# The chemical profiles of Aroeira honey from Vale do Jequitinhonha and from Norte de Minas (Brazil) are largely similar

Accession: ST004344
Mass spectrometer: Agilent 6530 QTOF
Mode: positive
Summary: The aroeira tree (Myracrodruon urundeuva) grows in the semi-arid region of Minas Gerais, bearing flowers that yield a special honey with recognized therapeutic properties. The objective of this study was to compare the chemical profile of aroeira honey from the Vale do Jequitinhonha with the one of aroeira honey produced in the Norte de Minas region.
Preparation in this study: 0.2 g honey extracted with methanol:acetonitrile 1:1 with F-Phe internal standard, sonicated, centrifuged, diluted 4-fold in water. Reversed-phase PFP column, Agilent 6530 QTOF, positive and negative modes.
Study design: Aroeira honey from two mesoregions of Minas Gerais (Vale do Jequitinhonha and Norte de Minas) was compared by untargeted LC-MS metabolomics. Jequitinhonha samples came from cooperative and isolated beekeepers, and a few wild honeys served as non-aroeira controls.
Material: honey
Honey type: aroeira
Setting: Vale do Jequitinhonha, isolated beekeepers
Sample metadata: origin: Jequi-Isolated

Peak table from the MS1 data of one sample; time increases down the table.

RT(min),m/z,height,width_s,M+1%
5.64,118.064,1.4e3,5,-
5.64,180.103,1.3e3,5,-
5.64,124.963,1.2e3,17,-
5.65,236.151,1.0e3,6,-
5.66,111.045,8.7e2,13,-
5.67,154.975,1.3e3,10,-
5.68,234.149,1.7e3,14,-
5.68,140.956,1.6e3,12,-
5.68,142.907,9.5e2,7,-
5.69,229.058,1.9e3,5,-
5.69,129.102,1.1e3,26,-
5.69,128.049,9.0e2,5,-
5.70,167.033,1.2e3,16,-
5.70,393.297,1.4e3,33,-
5.70,209.090,9.4e2,3,-
5.71,320.114,1.9e3,7,-
5.73,231.077,3.3e3,6,24
5.73,279.160,1.5e3,12,-
5.73,114.066,1.2e3,5,-
5.73,175.088,1.1e3,5,-
5.74,130.066,1.9e3,6,-
5.74,122.967,1.8e3,20,-
5.74,170.996,1.3e3,24,-
5.74,174.992,1.1e3,12,-
5.74,430.157,9.9e2,8,-
5.75,478.387,1.1e3,7,-
5.76,419.317,9.0e2,6,-
5.77,365.134,8.9e2,5,-
5.77,273.185,8.8e2,8,-
5.79,292.202,1.6e3,4,-
5.79,219.049,1.1e3,10,-
5.79,123.053,9.0e2,4,-
5.80,154.978,1.0e3,9,-
5.80,365.107,1.6e3,19,-
5.81,134.943,1.0e3,17,-
5.81,243.941,9.8e2,15,-
5.81,429.241,9.0e2,3,-
5.81,136.985,8.9e2,17,-
5.82,299.114,2.2e3,5,-
5.83,140.071,3.4e3,5,-
5.83,121.030,2.4e3,11,-
5.83,138.965,1.7e3,8,-
5.83,109.029,1.1e3,13,-
5.83,311.141,1.1e3,4,-
5.84,120.907,1.1e3,18,-
5.84,279.164,8.9e2,5,-
5.85,290.114,2.1e3,4,-
5.85,329.173,1.3e3,9,-
5.85,353.304,9.6e2,28,-
5.85,106.944,9.1e2,5,-
5.86,102.945,1.4e3,14,-
5.86,251.169,1.8e3,10,-
5.86,152.981,1.5e3,64,-
5.86,241.106,1.2e3,6,-
5.86,315.157,1.1e3,7,-
5.86,116.070,9.7e2,6,-
5.87,109.943,1.0e3,15,-
5.88,241.944,2.5e3,132,-
5.88,102.128,2.4e3,45,-
5.88,322.129,1.8e3,6,-
5.88,265.025,1.2e3,26,-
5.88,144.101,1.0e3,14,-
5.90,339.155,1.7e3,5,-
5.90,167.036,9.2e2,9,-
5.91,543.183,3.1e3,5,25
5.91,161.060,1.1e3,6,-
5.91,179.069,1.0e3,9,-
5.91,309.127,9.2e2,5,-
5.91,180.040,1.1e3,5,-
5.91,399.139,1.1e3,8,-
5.92,297.240,1.7e3,9,-
5.93,441.803,1.2e3,34,-
5.93,177.101,1.0e3,3,-
5.94,122.055,9.4e2,11,-
5.94,109.102,9.0e2,10,-
5.95,383.147,2.5e3,5,-
5.95,175.920,1.8e3,5,-
5.95,265.021,1.4e3,3,-
5.95,141.005,1.2e3,8,-
5.96,353.173,1.1e3,4,-
5.96,126.949,1.1e3,8,-
5.97,141.959,1.7e3,23,-
5.97,198.932,9.4e2,11,-
5.97,100.957,2.2e3,14,-
5.97,219.046,9.8e2,6,-
5.98,150.111,1.1e3,4,-
5.98,316.995,9.2e2,10,-
5.99,111.045,1.1e3,12,-
5.99,412.218,9.1e2,13,-
6.00,245.081,1.0e3,3,-
6.00,419.317,8.6e2,32,-
6.02,382.151,1.2e3,6,-
6.02,315.153,9.4e2,3,-
6.02,134.942,9.6e2,14,-
6.02,174.102,8.8e2,4,-
6.03,152.982,1.1e3,6,-
6.04,219.047,1.1e3,4,-
6.05,149.062,1.4e3,5,-
6.05,216.123,1.0e3,12,-
6.06,266.099,8.7e2,3,-
